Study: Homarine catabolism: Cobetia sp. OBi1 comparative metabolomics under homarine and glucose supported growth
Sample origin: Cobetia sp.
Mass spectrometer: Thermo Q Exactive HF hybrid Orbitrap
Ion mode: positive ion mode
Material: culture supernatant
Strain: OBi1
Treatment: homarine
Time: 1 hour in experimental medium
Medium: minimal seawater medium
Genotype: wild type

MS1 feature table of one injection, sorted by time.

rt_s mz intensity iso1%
504 415.212 4.4e4 -
504 66.035 4.4e4 -
504 340.349 3.6e4 -
504 85.052 3.1e4 -
504 159.158 2.7e4 -
504 207.124 2.5e4 -
505 193.010 2.1e5 -
505 156.052 2.0e5 -
505 224.092 7.2e4 -
505 152.057 7.0e4 -
505 218.063 6.8e4 -
505 294.124 6.0e4 -
505 152.082 2.9e4 -
505 153.077 2.6e4 -
505 242.123 2.5e4 -
505 399.110 2.3e4 -
506 133.076 1.0e5 -
506 128.048 4.9e4 -
506 112.051 4.8e4 -
506 70.041 2.7e4 -
506 431.110 2.3e4 -
507 171.092 2.0e5 -
507 122.072 1.3e5 -
507 185.108 1.2e5 -
507 132.066 6.0e4 -
507 183.092 5.7e4 -
507 233.113 3.6e4 -
507 170.027 2.3e4 -
508 236.150 9.7e4 -
508 178.040 5.5e4 -
508 139.087 2.9e4 -
508 369.135 2.2e4 -
508 170.066 2.1e4 -
509 297.050 5.8e4 -
509 336.327 5.0e4 -
509 126.078 3.1e4 -
509 63.064 2.3e4 -
509 82.538 2.3e4 -
509 138.103 2.2e4 -
509 256.107 2.2e4 -
